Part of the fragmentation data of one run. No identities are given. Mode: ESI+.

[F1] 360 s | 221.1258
81.892 <5>
96.959 <5>
107.043 <7>
121.024 <13>
121.060 <6>
135.038 <19>
135.057 <6>
136.078 <5>
140.042 <5>
142.053 <5>
149.051 <31>
151.028 <8>
160.066 <5>
163.029 <100>
177.044 <10>
178.999 <5>
194.102 <5>
211.212 <5>

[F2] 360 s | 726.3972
102.062 <42>
113.055 <6>
117.085 <5>
124.074 <35>
131.062 <6>
133.079 <100>
134.081 <8>
144.068 <9>
146.086 <23>
155.090 <22>
159.091 <5>
166.080 <7>
168.098 <8>
175.085 <5>
177.102 <58>
178.106 <6>
199.113 <8>
221.125 <11>

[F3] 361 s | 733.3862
102.062 <19>
124.074 <28>
133.078 <100>
134.083 <9>
144.068 <39>
146.085 <20>
155.090 <15>
166.081 <27>
168.098 <9>
175.086 <7>
177.102 <75>
178.105 <10>
188.092 <16>
199.114 <7>
210.103 <8>
221.125 <24>
265.150 <7>
393.187 <7>

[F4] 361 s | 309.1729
92.871 <14>
95.079 <14>
110.067 <12>
122.088 <99>
123.094 <12>
126.084 <13>
134.051 <17>
136.103 <19>
160.118 <13>
164.097 <21>
165.078 <13>
174.121 <14>
180.086 <12>
182.107 <100>
183.110 <38>
212.016 <13>
247.055 <15>
260.175 <13>

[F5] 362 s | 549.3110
133.078 <2>
299.158 <44>
300.166 <100>
301.169 <18>
302.172 <2>
424.234 <13>
425.242 <17>
426.246 <7>
549.313 <33>

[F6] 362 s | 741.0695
102.062 <44>
117.084 <5>
124.073 <37>
131.061 <6>
133.078 <100>
134.082 <7>
144.068 <12>
146.084 <25>
155.090 <19>
159.090 <4>
166.079 <8>
168.096 <5>
175.087 <5>
177.101 <45>
180.090 <6>
188.091 <5>
199.113 <5>
221.125 <12>

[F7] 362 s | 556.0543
102.062 <54>
111.066 <5>
117.084 <6>
124.073 <41>
131.061 <5>
133.078 <100>
134.082 <7>
144.068 <5>
146.084 <19>
155.090 <13>
159.091 <4>
166.080 <5>
168.097 <5>
175.086 <5>
177.101 <49>
178.105 <5>
188.092 <3>
221.124 <7>

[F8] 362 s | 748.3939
102.062 <36>
124.073 <32>
131.063 <9>
133.078 <100>
134.081 <9>
144.068 <46>
146.086 <19>
155.090 <19>
166.079 <40>
168.096 <10>
175.085 <14>
177.101 <86>
178.107 <9>
180.092 <11>
188.090 <12>
199.112 <15>
210.102 <12>
221.125 <25>

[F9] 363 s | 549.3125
299.159 <46>
300.166 <100>
301.169 <19>
302.173 <2>
424.235 <10>
425.242 <16>
426.246 <5>
549.313 <23>

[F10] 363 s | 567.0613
102.062 <54>
111.067 <5>
113.053 <4>
115.069 <3>
117.084 <4>
124.073 <43>
131.062 <7>
133.078 <100>
134.081 <8>
144.068 <6>
146.085 <23>
155.090 <16>
159.090 <4>
166.080 <4>
168.097 <6>
177.101 <48>
178.105 <4>
221.124 <6>

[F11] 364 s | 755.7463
102.062 <37>
117.084 <7>
124.073 <36>
131.063 <7>
133.078 <100>
134.082 <10>
144.069 <10>
146.085 <24>
155.090 <20>
168.095 <8>
175.085 <6>
177.101 <56>
178.103 <8>
180.092 <6>
188.092 <5>
190.108 <6>
199.111 <8>
221.122 <16>

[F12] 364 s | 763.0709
102.062 <25>
124.073 <32>
131.063 <14>
133.078 <100>
144.068 <41>
146.085 <27>
155.089 <16>
166.079 <39>
168.096 <13>
177.102 <65>
180.092 <13>
188.092 <22>
190.108 <10>
199.113 <10>
210.102 <11>
221.124 <28>
254.127 <9>
437.210 <10>

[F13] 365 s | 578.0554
102.060 <60>
111.064 <5>
117.082 <6>
124.070 <45>
131.059 <6>
133.075 <100>
134.077 <8>
144.066 <5>
146.082 <22>
155.086 <16>
159.088 <5>
168.092 <7>
175.082 <5>
177.098 <44>
178.100 <4>
221.120 <7>
422.214 <6>
436.141 <7>

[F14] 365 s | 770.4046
102.060 <35>
117.081 <5>
124.071 <39>
131.059 <7>
133.075 <100>
134.079 <6>
144.065 <12>
146.081 <22>
155.086 <27>
166.075 <10>
168.091 <11>
175.080 <5>
177.098 <50>
178.100 <8>
180.087 <8>
188.088 <7>
199.108 <8>
221.120 <13>

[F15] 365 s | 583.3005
102.060 <55>
124.071 <37>
131.059 <7>
133.076 <100>
134.079 <6>
144.064 <24>
146.083 <24>
155.087 <13>
166.074 <10>
168.091 <8>
177.097 <53>
178.100 <6>
180.087 <7>
188.087 <9>
190.106 <7>
221.120 <13>
437.197 <7>
481.223 <7>

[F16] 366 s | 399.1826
107.037 <29>
108.040 <3>
108.069 <24>
126.077 <4>
150.074 <20>
151.077 <2>
166.067 <5>
168.083 <100>
169.085 <10>
180.081 <2>
214.098 <3>
233.138 <4>
272.096 <2>
274.112 <13>
275.143 <10>
276.147 <2>
293.152 <11>

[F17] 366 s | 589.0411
102.056 <69>
113.046 <7>
115.061 <7>
124.066 <41>
131.054 <8>
133.071 <100>
134.075 <8>
144.059 <7>
146.076 <24>
155.080 <18>
168.088 <7>
175.077 <9>
177.092 <54>
221.112 <7>
299.104 <12>
464.165 <6>
466.181 <38>
467.187 <7>

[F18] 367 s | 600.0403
102.056 <50>
111.060 <3>
113.047 <3>
117.077 <5>
124.067 <40>
131.055 <4>
133.071 <100>
134.073 <5>
144.060 <6>
146.077 <23>
155.081 <19>
166.070 <5>
168.088 <7>
175.076 <6>
177.092 <45>
178.095 <4>
199.102 <3>
221.112 <11>

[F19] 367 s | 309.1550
120.065 <14>
122.082 <63>
126.077 <23>
132.070 <13>
136.094 <21>
138.074 <30>
158.077 <15>
162.077 <14>
164.054 <13>
164.090 <27>
166.068 <31>
178.065 <15>
180.081 <94>
181.082 <21>
182.096 <100>
183.103 <16>
247.153 <17>
291.136 <13>

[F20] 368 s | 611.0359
102.054 <52>
113.044 <4>
117.076 <4>
124.064 <41>
131.051 <6>
133.068 <100>
134.071 <7>
144.056 <6>
146.074 <26>
155.077 <20>
168.084 <6>
175.072 <5>
177.088 <52>
178.091 <4>
180.077 <81>
181.080 <7>
221.107 <10>
305.142 <5>

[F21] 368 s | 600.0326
102.054 <56>
111.057 <6>
113.045 <7>
117.074 <7>
124.064 <44>
131.051 <7>
133.068 <100>
134.071 <7>
144.057 <9>
146.073 <27>
155.078 <18>
159.077 <5>
168.081 <7>
177.087 <47>
178.093 <6>
180.077 <11>
188.075 <6>
221.109 <7>

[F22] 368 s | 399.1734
107.035 <34>
108.039 <3>
108.066 <24>
109.071 <3>
126.075 <3>
150.070 <26>
166.064 <5>
168.079 <100>
169.082 <12>
180.078 <4>
233.131 <6>
272.090 <11>
273.094 <4>
274.106 <18>
275.137 <12>
276.141 <2>
293.145 <11>

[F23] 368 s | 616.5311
102.054 <45>
124.063 <51>
131.052 <6>
133.068 <100>
134.071 <7>
144.057 <24>
146.074 <29>
155.077 <15>
166.067 <17>
168.082 <12>
177.087 <65>
180.077 <49>
181.079 <12>
188.076 <7>
221.108 <14>
393.153 <6>
437.174 <7>
481.195 <6>

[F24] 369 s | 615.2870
102.054 <55>
113.045 <5>
124.064 <34>
131.053 <5>
133.068 <97>
134.070 <7>
144.057 <21>
146.073 <26>
155.078 <15>
166.067 <11>
168.083 <9>
177.088 <48>
178.091 <5>
180.077 <100>
181.080 <15>
221.106 <13>
437.176 <6>
481.194 <6>

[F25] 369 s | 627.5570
102.057 <36>
124.067 <34>
131.056 <6>
133.072 <100>
134.075 <6>
144.061 <21>
146.078 <24>
155.082 <13>
166.072 <15>
168.089 <9>
175.077 <6>
177.093 <54>
178.096 <7>
188.083 <7>
221.114 <14>
393.168 <7>
437.192 <7>
481.211 <7>

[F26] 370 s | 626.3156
102.057 <49>
124.067 <41>
133.072 <100>
134.074 <7>
144.061 <24>
146.078 <28>
155.083 <16>
166.072 <14>
168.088 <9>
175.077 <8>
177.093 <64>
178.097 <7>
188.082 <7>
221.115 <18>
377.130 <10>
437.189 <7>
481.212 <7>
502.204 <6>

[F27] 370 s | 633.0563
102.057 <40>
117.078 <4>
124.067 <36>
131.055 <5>
133.072 <100>
134.075 <7>
144.062 <13>
146.078 <26>
155.083 <16>
159.084 <4>
166.072 <7>
168.088 <7>
175.077 <5>
177.093 <56>
178.096 <7>
188.083 <6>
199.103 <5>
221.115 <12>

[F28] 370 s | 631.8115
102.057 <50>
111.061 <5>
113.048 <5>
117.078 <5>
124.068 <37>
131.056 <5>
133.072 <100>
134.075 <5>
144.061 <5>
146.078 <24>
155.082 <17>
166.071 <4>
168.088 <6>
175.077 <7>
177.093 <46>
178.096 <3>
199.103 <4>
221.114 <9>

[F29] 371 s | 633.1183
102.065 <55>
111.070 <5>
113.056 <4>
117.088 <6>
124.077 <47>
131.067 <4>
133.083 <100>
134.085 <5>
144.072 <5>
146.090 <23>
155.094 <17>
166.085 <4>
168.101 <6>
175.092 <4>
177.107 <44>
178.111 <4>
199.119 <3>
221.132 <6>

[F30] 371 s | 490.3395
121.062 <9>
133.082 <5>
161.093 <6>
161.128 <23>
165.087 <9>
255.203 <22>
273.214 <60>
274.217 <13>
383.284 <30>
384.286 <11>
412.310 <32>
413.312 <13>
430.320 <100>
431.324 <29>
432.326 <6>
472.327 <16>
473.330 <6>
490.340 <44>

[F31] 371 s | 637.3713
102.065 <42>
113.056 <7>
124.078 <40>
133.082 <100>
134.087 <9>
144.072 <22>
146.090 <33>
155.094 <13>
166.084 <16>
168.101 <12>
175.091 <8>
177.107 <63>
180.097 <9>
188.098 <10>
190.114 <9>
199.119 <8>
221.132 <12>
393.195 <7>

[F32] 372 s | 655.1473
102.068 <47>
111.073 <4>
115.075 <3>
117.091 <5>
124.081 <41>
131.070 <5>
133.086 <100>
134.088 <6>
144.076 <6>
146.094 <25>
155.099 <18>
166.089 <5>
168.106 <7>
175.096 <7>
177.112 <53>
178.116 <5>
199.125 <4>
221.138 <10>

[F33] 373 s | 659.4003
102.068 <40>
117.092 <5>
124.081 <35>
131.069 <5>
133.086 <100>
134.088 <7>
144.076 <21>
146.094 <30>
155.098 <17>
166.090 <17>
168.105 <10>
175.095 <6>
177.112 <67>
178.115 <5>
188.101 <7>
190.118 <6>
221.138 <14>
437.236 <7>

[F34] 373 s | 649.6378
102.068 <47>
111.073 <8>
117.093 <7>
124.081 <47>
133.085 <100>
144.076 <33>
146.095 <28>
155.098 <24>
157.082 <7>
166.090 <18>
168.107 <12>
177.112 <68>
178.116 <8>
180.100 <14>
199.124 <8>
221.139 <22>
349.180 <7>
393.209 <7>

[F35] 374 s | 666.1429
102.066 <52>
111.071 <4>
113.057 <4>
115.073 <3>
117.089 <7>
124.079 <39>
131.068 <4>
133.084 <100>
134.086 <7>
146.091 <26>
155.096 <20>
159.098 <3>
168.103 <8>
175.093 <6>
177.108 <50>
178.112 <4>
199.122 <5>
221.133 <7>

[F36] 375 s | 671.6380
102.066 <43>
117.089 <8>
124.078 <39>
131.068 <9>
133.084 <100>
134.087 <9>
144.074 <26>
146.091 <29>
155.096 <19>
166.086 <18>
168.103 <11>
175.092 <7>
177.109 <67>
188.099 <8>
199.121 <6>
221.134 <14>
437.227 <6>
481.253 <6>

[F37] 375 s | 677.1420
102.066 <45>
111.071 <3>
113.058 <4>
117.089 <5>
124.079 <38>
131.068 <5>
133.084 <100>
134.086 <6>
144.074 <3>
146.091 <24>
155.096 <18>
159.098 <4>
168.104 <8>
175.093 <8>
177.109 <46>
178.112 <4>
199.121 <4>
221.134 <9>

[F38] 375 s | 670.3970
102.066 <42>
124.078 <34>
131.066 <10>
133.084 <100>
134.086 <8>
144.074 <26>
146.091 <24>
155.096 <15>
166.087 <15>
168.102 <13>
175.092 <6>
177.108 <54>
178.113 <6>
188.098 <6>
190.116 <7>
199.120 <6>
221.133 <12>
437.231 <6>

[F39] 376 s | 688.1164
102.061 <45>
111.065 <4>
113.052 <4>
117.082 <6>
124.072 <35>
131.060 <5>
133.076 <100>
134.079 <6>
144.066 <4>
146.083 <29>
155.087 <18>
166.077 <3>
168.094 <8>
175.083 <7>
177.099 <54>
178.102 <5>
199.110 <6>
221.122 <10>

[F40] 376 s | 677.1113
102.060 <52>
111.065 <5>
113.051 <4>
115.068 <3>
117.082 <7>
124.072 <45>
131.060 <6>
133.076 <100>
134.079 <8>
144.066 <4>
146.083 <30>
155.087 <17>
168.094 <10>
175.082 <6>
177.099 <51>
178.102 <4>
199.108 <5>
221.121 <8>

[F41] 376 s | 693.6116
102.060 <47>
124.072 <36>
131.060 <5>
133.076 <100>
134.080 <6>
144.066 <27>
146.083 <28>
155.087 <18>
166.077 <18>
168.094 <11>
175.083 <7>
177.099 <60>
178.102 <6>
188.088 <10>
190.106 <5>
221.121 <16>
393.178 <5>
437.201 <5>

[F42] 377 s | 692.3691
102.061 <42>
113.051 <5>
117.082 <7>
124.071 <39>
131.060 <7>
133.076 <100>
134.079 <8>
144.066 <16>
146.083 <23>
155.087 <17>
166.077 <15>
168.094 <11>
175.082 <7>
177.099 <58>
178.102 <5>
188.089 <9>
221.122 <12>
437.202 <5>

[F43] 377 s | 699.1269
102.061 <52>
111.065 <5>
113.051 <5>
115.067 <3>
117.083 <5>
124.072 <42>
131.061 <6>
133.077 <100>
134.079 <5>
146.083 <25>
155.088 <18>
159.090 <3>
168.095 <7>
175.084 <5>
177.100 <48>
178.102 <3>
199.111 <5>
221.123 <8>

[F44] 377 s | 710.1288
102.061 <40>
111.065 <4>
113.052 <3>
117.083 <5>
124.072 <37>
131.060 <6>
133.077 <100>
134.080 <6>
146.083 <30>
155.088 <21>
166.078 <3>
168.095 <8>
175.084 <7>
177.100 <54>
178.102 <5>
190.107 <3>
199.111 <6>
221.123 <10>

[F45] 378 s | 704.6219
102.061 <49>
113.052 <6>
117.084 <7>
124.072 <38>
131.060 <7>
133.077 <100>
134.080 <6>
144.067 <25>
146.083 <31>
155.088 <17>
166.077 <16>
168.095 <16>
175.083 <6>
177.100 <67>
188.089 <9>
190.107 <6>
221.123 <14>
393.184 <6>

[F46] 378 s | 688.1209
102.061 <47>
111.064 <7>
117.083 <5>
124.072 <41>
131.060 <5>
133.076 <100>
134.081 <7>
144.064 <5>
146.083 <32>
155.088 <20>
159.090 <7>
168.092 <5>
175.084 <8>
177.099 <50>
199.110 <9>
219.107 <5>
221.121 <12>
283.155 <5>

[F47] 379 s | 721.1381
102.061 <43>
111.065 <4>
113.052 <3>
115.068 <3>
117.083 <5>
124.072 <40>
131.061 <6>
133.077 <100>
134.080 <6>
146.084 <25>
155.088 <21>
159.090 <4>
168.095 <8>
175.084 <6>
177.100 <53>
178.102 <4>
199.111 <5>
221.123 <10>

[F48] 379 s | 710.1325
102.061 <51>
111.064 <4>
113.052 <4>
117.083 <6>
124.072 <46>
131.061 <8>
133.077 <100>
134.080 <7>
146.083 <31>
155.088 <24>
159.091 <4>
168.094 <9>
175.084 <6>
177.099 <49>
178.102 <4>
199.110 <6>
221.122 <9>
265.144 <3>

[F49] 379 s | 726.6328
102.061 <36>
117.083 <8>
124.072 <38>
131.060 <6>
133.077 <100>
134.080 <8>
144.067 <26>
146.083 <30>
155.088 <17>
166.078 <15>
168.094 <10>
175.084 <7>
177.100 <57>
178.103 <6>
188.089 <10>
199.111 <5>
221.123 <17>
437.205 <5>

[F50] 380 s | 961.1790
102.061 <29>
113.051 <6>
117.083 <9>
124.072 <32>
131.061 <7>
133.077 <100>
134.080 <6>
146.084 <24>
155.087 <18>
168.094 <12>
175.084 <9>
177.100 <66>
178.102 <6>
190.106 <5>
199.111 <9>
221.122 <17>
265.144 <6>
309.171 <5>

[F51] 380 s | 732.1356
102.060 <45>
111.065 <4>
113.051 <5>
115.065 <3>
117.082 <6>
124.071 <41>
131.059 <6>
133.076 <100>
134.078 <6>
146.082 <26>
155.086 <21>
159.089 <3>
168.093 <8>
175.082 <5>
177.098 <46>
178.100 <4>
199.109 <5>
221.121 <9>

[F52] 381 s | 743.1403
102.060 <46>
111.064 <4>
113.051 <4>
115.067 <2>
117.082 <7>
124.071 <41>
131.059 <6>
133.076 <100>
134.078 <6>
146.082 <28>
155.086 <20>
159.089 <3>
168.093 <10>
175.081 <7>
177.098 <48>
178.101 <5>
199.109 <6>
221.120 <9>

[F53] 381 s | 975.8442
102.060 <23>
113.050 <6>
117.081 <10>
124.070 <29>
131.059 <8>
133.075 <100>
134.079 <6>
146.082 <27>
155.086 <23>
166.077 <5>
168.092 <11>
175.081 <10>
177.098 <61>
178.101 <5>
199.108 <10>
219.103 <5>
221.120 <15>
265.141 <8>

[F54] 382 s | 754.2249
102.070 <43>
111.075 <4>
113.062 <4>
117.094 <7>
124.084 <43>
131.073 <7>
133.089 <100>
134.092 <7>
146.097 <28>
155.102 <22>
159.105 <4>
168.110 <9>
175.100 <8>
177.116 <47>
178.119 <4>
190.124 <3>
199.129 <8>
221.143 <11>

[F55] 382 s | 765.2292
102.070 <48>
111.075 <4>
113.062 <4>
117.094 <6>
124.084 <48>
131.073 <6>
133.089 <100>
134.092 <6>
146.097 <31>
155.102 <21>
159.105 <3>
168.110 <9>
175.100 <8>
177.116 <57>
178.119 <5>
190.123 <3>
199.129 <6>
221.143 <11>

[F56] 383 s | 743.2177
102.070 <37>
111.076 <3>
113.063 <6>
115.078 <4>
117.094 <10>
124.083 <43>
131.072 <8>
133.089 <100>
134.091 <6>
146.096 <23>
155.102 <22>
159.104 <3>
168.109 <8>
175.100 <5>
177.116 <46>
178.120 <3>
199.130 <4>
221.142 <9>

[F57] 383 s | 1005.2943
102.070 <35>
113.062 <7>
117.094 <9>
124.083 <42>
131.073 <8>
133.089 <100>
134.092 <7>
146.096 <27>
155.103 <23>
159.105 <5>
161.121 <6>
168.111 <16>
175.100 <16>
177.115 <86>
178.119 <7>
199.128 <14>
221.142 <28>
265.169 <8>

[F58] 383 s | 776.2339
102.070 <42>
111.075 <3>
113.062 <4>
115.077 <3>
117.093 <7>
124.083 <41>
131.072 <7>
133.089 <100>
134.091 <6>
146.096 <28>
155.102 <22>
159.104 <4>
168.110 <9>
175.099 <8>
177.115 <53>
178.118 <4>
199.128 <8>
221.141 <11>

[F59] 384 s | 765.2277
102.070 <53>
111.074 <4>
113.062 <4>
115.077 <4>
117.093 <6>
124.083 <45>
131.072 <7>
133.088 <100>
134.091 <8>
146.096 <32>
155.101 <21>
159.103 <3>
168.109 <9>
175.099 <6>
177.115 <51>
178.118 <4>
199.129 <7>
221.142 <9>

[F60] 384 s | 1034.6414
102.069 <25>
113.061 <5>
117.093 <9>
124.083 <29>
131.072 <9>
133.088 <100>
134.091 <7>
146.096 <22>
155.101 <19>
168.109 <13>
175.099 <13>
177.115 <58>
190.123 <6>
199.128 <9>
219.126 <6>
221.141 <18>
243.154 <5>
265.168 <8>

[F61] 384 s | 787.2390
102.070 <44>
111.075 <4>
113.062 <4>
117.093 <6>
124.083 <39>
131.072 <7>
133.089 <100>
134.092 <6>
146.096 <29>
155.102 <21>
168.109 <9>
175.099 <7>
177.115 <52>
178.119 <4>
190.123 <4>
199.128 <7>
221.142 <9>
265.168 <3>

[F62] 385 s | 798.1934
102.063 <40>
113.054 <4>
117.085 <7>
124.075 <43>
131.063 <6>
133.080 <100>
134.082 <7>
146.086 <29>
155.091 <19>
159.093 <4>
168.098 <10>
175.087 <7>
177.103 <55>
178.106 <4>
190.110 <3>
199.115 <7>
221.127 <12>
265.150 <3>

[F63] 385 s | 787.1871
102.063 <49>
111.067 <4>
113.054 <5>
115.069 <4>
117.084 <8>
124.074 <40>
131.064 <7>
133.079 <100>
134.082 <7>
146.086 <26>
155.090 <20>
159.093 <4>
168.097 <8>
175.087 <8>
177.103 <47>
178.105 <5>
199.114 <4>
221.125 <9>

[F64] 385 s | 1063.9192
102.063 <21>
113.054 <7>
117.085 <9>
124.074 <29>
131.063 <9>
133.079 <100>
134.082 <6>
146.086 <24>
155.090 <19>
168.098 <11>
175.086 <12>
177.103 <71>
178.106 <6>
190.110 <6>
199.114 <10>
219.110 <5>
221.126 <20>
265.151 <9>

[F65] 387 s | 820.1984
102.062 <39>
111.067 <4>
113.053 <5>
117.084 <7>
124.073 <45>
131.062 <7>
133.079 <100>
134.081 <7>
146.085 <33>
155.090 <22>
159.092 <5>
168.096 <11>
175.085 <9>
177.102 <57>
178.104 <4>
190.109 <5>
199.113 <8>
221.125 <13>

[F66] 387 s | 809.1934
102.061 <47>
113.053 <5>
117.085 <6>
124.073 <36>
131.062 <6>
133.078 <100>
134.081 <6>
146.085 <27>
155.089 <25>
159.092 <4>
168.096 <9>
175.085 <6>
177.101 <49>
178.105 <5>
190.109 <4>
199.112 <7>
221.124 <13>
265.148 <4>

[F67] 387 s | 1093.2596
102.062 <20>
113.053 <8>
117.084 <9>
124.073 <23>
131.062 <10>
133.078 <100>
134.081 <6>
146.085 <21>
155.089 <18>
159.092 <6>
168.097 <12>
175.085 <12>
177.101 <64>
190.108 <7>
199.113 <10>
219.109 <7>
221.125 <18>
265.148 <8>

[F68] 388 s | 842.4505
102.061 <36>
113.052 <5>
117.083 <7>
124.072 <40>
131.061 <6>
133.077 <100>
134.079 <5>
146.083 <28>
155.088 <19>
159.090 <4>
168.094 <11>
175.083 <8>
177.100 <53>
178.102 <4>
190.106 <4>
199.111 <8>
221.122 <13>
265.146 <5>

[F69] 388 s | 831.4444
102.061 <46>
113.052 <4>
117.082 <8>
124.072 <42>
131.061 <8>
133.077 <100>
134.079 <6>
146.083 <30>
155.088 <23>
159.090 <4>
168.094 <10>
175.084 <9>
177.099 <60>
178.102 <6>
190.106 <5>
199.110 <8>
221.122 <11>
265.144 <4>

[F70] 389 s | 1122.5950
102.061 <21>
113.052 <7>
117.083 <9>
124.072 <26>
131.060 <10>
133.077 <100>
134.079 <6>
146.083 <26>
155.087 <15>
161.106 <6>
168.094 <12>
175.084 <14>
177.099 <63>
178.103 <7>
199.110 <11>
219.106 <7>
221.122 <20>
265.145 <9>

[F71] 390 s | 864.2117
102.061 <37>
113.052 <4>
117.083 <7>
124.072 <38>
131.060 <7>
133.077 <100>
134.080 <7>
146.083 <33>
155.088 <21>
159.090 <5>
168.094 <12>
175.083 <9>
177.100 <58>
178.102 <5>
190.106 <5>
199.111 <7>
221.122 <13>
265.146 <4>

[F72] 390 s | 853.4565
102.061 <43>
113.051 <6>
117.083 <8>
124.072 <43>
131.061 <8>
133.076 <100>
134.080 <8>
146.083 <32>
155.087 <22>
159.088 <4>
168.095 <13>
175.083 <7>
177.099 <55>
178.101 <5>
190.105 <6>
199.110 <9>
219.106 <4>
221.122 <13>

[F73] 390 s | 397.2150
107.039 <67>
108.043 <24>
108.072 <43>
126.083 <23>
149.084 <29>
152.061 <27>
159.103 <27>
168.087 <100>
189.031 <24>
205.037 <32>
250.119 <28>
272.109 <62>
274.127 <40>
282.078 <23>
307.120 <23>
317.057 <23>
317.128 <24>
378.118 <24>

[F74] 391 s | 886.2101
102.060 <37>
113.050 <5>
117.081 <7>
124.070 <39>
131.059 <8>
133.075 <100>
134.078 <7>
146.081 <31>
155.085 <23>
168.092 <13>
175.081 <8>
177.097 <58>
178.100 <6>
190.103 <6>
199.107 <9>
219.103 <4>
221.119 <17>
265.142 <5>

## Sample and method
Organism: Homo sapiens
Instrument: maXis
Study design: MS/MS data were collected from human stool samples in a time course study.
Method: maXis instrument, MS/MS
Material: stool
Study: Human Stool Study from Human Stool
Tags: Human, Time Course, Stool
